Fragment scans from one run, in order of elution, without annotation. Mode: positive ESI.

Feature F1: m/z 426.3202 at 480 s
86.100 : 2%
162.947 : 21%
184.081 : 2%
222.020 : 8%
262.251 : 8%
376.388 : 3%
406.346 : 2%
408.205 : 1%
417.316 : 25%
426.318 : 100%

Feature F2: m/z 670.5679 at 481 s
145.099 : 12%
215.174 : 8%
293.230 : 16%
311.234 : 45%
385.274 : 27%
635.533 : 21%
635.559 : 9%
635.570 : 7%
652.629 : 12%
653.552 : 100%

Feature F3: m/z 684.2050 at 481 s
207.031 : 3%
221.086 : 7%
267.000 : 3%
281.050 : 3%
341.018 : 21%
355.070 : 12%
400.979 : 3%
429.086 : 31%
666.641 : 7%
684.203 : 100%

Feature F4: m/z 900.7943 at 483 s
184.073 : 23%
813.681 : 100%
842.661 : 18%
900.785 : 6%

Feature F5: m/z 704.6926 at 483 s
59.063 : 100%
184.074 : 59%
185.076 : 10%
262.254 : 8%
603.599 : 8%
610.591 : 5%
628.603 : 39%
646.614 : 13%

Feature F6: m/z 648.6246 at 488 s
262.253 : 13%
263.256 : 16%
264.265 : 13%
281.270 : 2%
612.600 : 9%
630.610 : 100%
648.623 : 52%

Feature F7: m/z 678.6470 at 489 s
59.063 : 9%
379.283 : 7%
381.300 : 21%
407.314 : 27%
409.325 : 3%
573.487 : 25%
580.537 : 5%
601.515 : 3%
661.538 : 4%
678.648 : 100%

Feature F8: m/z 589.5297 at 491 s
59.065 : 18%
589.536 : 100%

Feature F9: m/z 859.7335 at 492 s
184.074 : 19%
801.682 : 100%
859.724 : 23%

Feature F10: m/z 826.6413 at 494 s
184.075 : 3%
197.081 : 12%
643.613 : 2%
685.615 : 5%
767.605 : 4%
791.596 : 5%
808.701 : 2%
809.611 : 26%
815.699 : 2%
826.645 : 100%

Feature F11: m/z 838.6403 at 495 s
184.073 : 6%
653.548 : 3%
654.615 : 8%
655.617 : 54%
697.614 : 9%
778.605 : 9%
779.609 : 100%

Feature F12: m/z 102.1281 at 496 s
53.008 : 1%
57.076 : 1%
58.068 : 5%
60.047 : 37%
60.084 : 39%
72.082 : 1%
74.098 : 3%
84.086 : 1%
102.129 : 100%

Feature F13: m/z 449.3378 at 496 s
59.063 : 59%
84.084 : 1%
449.339 : 100%

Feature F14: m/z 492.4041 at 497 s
100.110 : 3%
101.106 : 4%
102.127 : 100%
251.048 : 5%
363.174 : 16%
407.229 : 3%
419.245 : 8%
475.278 : 5%
475.298 : 16%
492.400 : 50%

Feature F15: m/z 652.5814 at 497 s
264.266 : 19%
327.288 : 15%
337.269 : 17%
339.287 : 13%
353.307 : 25%
355.316 : 22%
617.549 : 100%
634.605 : 13%
634.636 : 40%
652.587 : 77%

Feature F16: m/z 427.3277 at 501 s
104.109 : 3%
162.947 : 19%
162.961 : 3%
184.077 : 4%
222.022 : 5%
264.272 : 11%
295.204 : 4%
406.343 : 7%
418.320 : 18%
427.326 : 100%

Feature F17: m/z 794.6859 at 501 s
184.074 : 9%
235.092 : 2%
264.269 : 14%
282.282 : 1%
614.615 : 7%
616.642 : 3%
632.629 : 3%
653.538 : 2%
736.577 : 2%
794.685 : 100%

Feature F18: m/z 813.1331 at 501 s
184.073 : 96%
264.267 : 24%
265.265 : 5%
614.626 : 14%
628.534 : 6%
632.636 : 38%
633.640 : 11%
794.683 : 100%
795.690 : 33%
811.078 : 5%

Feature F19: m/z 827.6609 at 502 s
184.074 : 100%
198.088 : 10%
655.617 : 8%
778.611 : 12%
779.614 : 16%
780.619 : 8%
810.621 : 7%
815.700 : 30%
816.701 : 49%
817.708 : 24%

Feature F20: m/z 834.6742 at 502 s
184.073 : 10%
185.077 : 1%
392.386 : 1%
518.861 : 1%
614.619 : 4%
632.632 : 5%
794.589 : 1%
805.139 : 5%
805.638 : 2%
834.677 : 100%

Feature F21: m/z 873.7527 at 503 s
184.073 : 16%
815.699 : 100%
873.752 : 13%

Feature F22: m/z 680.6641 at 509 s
263.237 : 6%
381.297 : 8%
383.316 : 75%
407.317 : 99%
409.329 : 8%
495.259 : 5%
575.504 : 100%
607.390 : 8%
663.454 : 23%
680.667 : 13%

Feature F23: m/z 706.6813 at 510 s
59.063 : 12%
184.073 : 2%
262.254 : 1%
407.319 : 3%
409.331 : 3%
435.348 : 1%
573.490 : 1%
601.517 : 4%
630.613 : 4%
706.681 : 100%

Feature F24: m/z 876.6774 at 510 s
184.072 : 9%
549.485 : 2%
605.477 : 2%
735.624 : 15%
817.711 : 3%
818.713 : 19%
837.675 : 2%
838.681 : 2%
846.660 : 3%
876.674 : 100%

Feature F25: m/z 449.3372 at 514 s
59.063 : 64%
287.221 : 6%
410.320 : 7%
419.339 : 17%
419.384 : 6%
428.334 : 9%
449.337 : 100%

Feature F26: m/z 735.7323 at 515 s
88.113 : 36%
184.073 : 28%
185.077 : 5%
262.253 : 5%
612.610 : 2%
618.617 : 4%
630.615 : 26%
648.626 : 10%
733.399 : 1%
735.732 : 100%

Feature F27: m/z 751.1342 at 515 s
102.129 : 2%
556.346 : 1%
614.641 : 2%
615.616 : 2%
631.619 : 1%
633.637 : 2%
651.653 : 1%
721.604 : 1%
742.140 : 3%
751.136 : 100%

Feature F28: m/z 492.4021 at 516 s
60.084 : 3%
102.128 : 100%
149.028 : 7%
307.107 : 9%
363.169 : 10%
383.016 : 2%
391.285 : 3%
419.238 : 7%
475.301 : 16%
492.406 : 55%

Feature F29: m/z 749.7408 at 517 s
102.129 : 25%
184.073 : 30%
262.251 : 19%
263.257 : 13%
630.608 : 16%
631.611 : 22%
632.625 : 99%
650.620 : 17%
650.649 : 37%
749.741 : 100%

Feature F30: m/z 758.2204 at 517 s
147.064 : 2%
184.073 : 13%
221.081 : 4%
281.052 : 19%
341.021 : 8%
355.072 : 5%
415.035 : 7%
429.091 : 9%
503.110 : 12%
758.220 : 100%

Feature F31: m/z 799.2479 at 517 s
59.064 : 12%
149.025 : 7%
184.073 : 29%
391.273 : 13%
391.296 : 12%
392.293 : 12%
760.576 : 9%
781.531 : 10%
782.560 : 9%
799.246 : 100%

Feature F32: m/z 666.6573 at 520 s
252.269 : 5%
264.268 : 24%
282.279 : 4%
311.294 : 6%
369.345 : 7%
551.507 : 5%
618.618 : 8%
630.617 : 30%
631.563 : 17%
648.627 : 100%

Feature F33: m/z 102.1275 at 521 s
57.078 : 1%
58.068 : 5%
59.901 : 1%
60.048 : 47%
60.084 : 40%
72.083 : 1%
74.098 : 4%
102.129 : 100%

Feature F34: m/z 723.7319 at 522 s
88.114 : 23%
264.267 : 4%
551.336 : 5%
618.618 : 21%
624.624 : 5%
636.625 : 5%
663.453 : 15%
663.501 : 4%
706.498 : 11%
723.733 : 100%

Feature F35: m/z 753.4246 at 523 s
361.266 : 31%
362.286 : 62%
392.299 : 96%
612.538 : 100%

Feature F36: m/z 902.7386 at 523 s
184.073 : 24%
293.210 : 9%
575.502 : 31%
603.462 : 5%
605.475 : 39%
629.476 : 41%
815.701 : 78%
844.681 : 100%
867.710 : 8%
885.707 : 13%

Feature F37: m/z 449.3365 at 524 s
59.063 : 66%
419.340 : 3%
428.337 : 2%
449.339 : 100%

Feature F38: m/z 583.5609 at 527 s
313.272 : 74%
313.311 : 3%
341.307 : 13%
565.473 : 2%
565.556 : 100%
565.606 : 3%
566.410 : 8%
566.548 : 2%
583.564 : 16%

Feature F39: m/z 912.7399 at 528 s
197.080 : 3%
337.281 : 2%
522.597 : 5%
595.460 : 2%
597.494 : 5%
825.657 : 3%
854.698 : 5%
877.731 : 40%
895.699 : 4%
912.732 : 100%

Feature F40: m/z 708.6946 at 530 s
59.063 : 13%
409.333 : 12%
411.349 : 5%
435.346 : 3%
437.364 : 6%
547.465 : 2%
575.503 : 10%
603.536 : 5%
632.633 : 5%
708.697 : 100%

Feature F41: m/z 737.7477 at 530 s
88.113 : 36%
264.269 : 5%
282.279 : 1%
614.627 : 2%
632.634 : 25%
650.645 : 10%
702.581 : 1%
735.384 : 1%
737.750 : 100%

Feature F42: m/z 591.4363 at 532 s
109.099 : 3%
135.117 : 6%
197.082 : 100%
219.101 : 2%
223.092 : 2%
237.110 : 2%
441.309 : 9%
573.433 : 31%

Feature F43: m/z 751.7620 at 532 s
102.129 : 36%
264.269 : 12%
265.272 : 7%
616.622 : 4%
632.632 : 35%
633.637 : 21%
634.639 : 66%
650.642 : 13%
652.653 : 19%
751.764 : 100%

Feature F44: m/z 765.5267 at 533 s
184.072 : 3%
264.268 : 1%
580.529 : 1%
580.543 : 3%
624.508 : 11%
632.620 : 2%
632.646 : 2%
634.637 : 2%
650.645 : 1%
765.525 : 100%

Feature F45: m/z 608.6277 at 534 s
240.273 : 1%
268.300 : 21%
286.313 : 5%
340.362 : 11%
590.624 : 30%
591.353 : 1%
591.556 : 1%
591.591 : 4%
606.690 : 1%
608.632 : 100%

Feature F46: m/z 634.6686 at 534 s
253.272 : 8%
264.269 : 69%
265.273 : 100%
266.276 : 40%
268.301 : 10%
282.280 : 9%
283.283 : 13%
284.287 : 7%
604.630 : 7%
616.629 : 56%

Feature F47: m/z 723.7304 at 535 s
74.098 : 14%
264.270 : 17%
607.403 : 4%
614.620 : 8%
632.634 : 72%
650.640 : 22%
663.453 : 10%
705.679 : 4%
706.510 : 7%
723.733 : 100%

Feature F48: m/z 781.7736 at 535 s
86.096 : 4%
132.139 : 100%
184.072 : 23%
185.077 : 6%
598.484 : 8%
722.491 : 6%
722.541 : 8%
746.618 : 24%
764.632 : 8%
781.771 : 81%

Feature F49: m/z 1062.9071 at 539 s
184.077 : 3%
413.265 : 13%
536.510 : 4%
627.538 : 3%
672.628 : 100%
920.762 : 5%
921.781 : 12%
957.781 : 4%
1002.766 : 5%
1045.790 : 6%

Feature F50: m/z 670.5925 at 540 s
369.305 : 16%
383.310 : 7%
397.329 : 51%
551.502 : 26%
565.508 : 5%
565.537 : 10%
579.544 : 9%
635.620 : 10%
653.573 : 5%
670.598 : 100%

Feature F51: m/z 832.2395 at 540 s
184.073 : 4%
221.085 : 4%
281.050 : 9%
341.016 : 3%
355.070 : 26%
415.039 : 3%
429.087 : 4%
503.106 : 4%
575.508 : 2%
832.240 : 100%

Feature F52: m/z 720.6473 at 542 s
184.072 : 61%
337.265 : 4%
337.278 : 11%
423.381 : 22%
520.506 : 7%
579.539 : 37%
605.556 : 5%
685.615 : 100%
703.629 : 21%
720.654 : 51%

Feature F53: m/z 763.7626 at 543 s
59.063 : 3%
88.113 : 4%
184.074 : 54%
185.074 : 8%
264.269 : 14%
278.283 : 4%
628.632 : 6%
646.649 : 100%
664.656 : 27%
763.761 : 38%

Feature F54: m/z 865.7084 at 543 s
550.493 : 1%
574.493 : 1%
575.500 : 2%
576.503 : 3%
682.647 : 10%
806.640 : 20%
807.570 : 8%
830.736 : 3%
848.745 : 1%
865.711 : 100%

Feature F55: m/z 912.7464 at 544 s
575.513 : 11%
599.508 : 23%
601.511 : 12%
615.499 : 52%
617.504 : 13%
824.653 : 10%
825.660 : 100%
877.718 : 12%
895.643 : 10%
895.741 : 36%

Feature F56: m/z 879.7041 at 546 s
197.080 : 17%
235.099 : 13%
605.478 : 10%
606.475 : 12%
792.589 : 61%
797.608 : 12%
847.653 : 67%
847.686 : 15%
861.672 : 100%
862.700 : 17%

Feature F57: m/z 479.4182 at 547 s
88.114 : 100%
89.116 : 25%

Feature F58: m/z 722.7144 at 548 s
59.063 : 13%
421.332 : 43%
423.342 : 30%
425.361 : 45%
603.530 : 71%
617.541 : 15%
687.622 : 26%
705.498 : 10%
705.725 : 10%
722.717 : 100%

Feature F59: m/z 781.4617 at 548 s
88.113 : 5%
182.079 : 6%
184.073 : 12%
407.417 : 6%
576.524 : 5%
722.487 : 6%
746.613 : 8%
746.655 : 5%
764.631 : 5%
781.454 : 100%

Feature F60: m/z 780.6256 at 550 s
88.114 : 4%
182.081 : 8%
184.073 : 7%
475.329 : 2%
549.481 : 2%
597.494 : 2%
698.549 : 1%
721.486 : 5%
745.625 : 8%
780.629 : 100%

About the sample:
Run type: pooled QC
Dataset: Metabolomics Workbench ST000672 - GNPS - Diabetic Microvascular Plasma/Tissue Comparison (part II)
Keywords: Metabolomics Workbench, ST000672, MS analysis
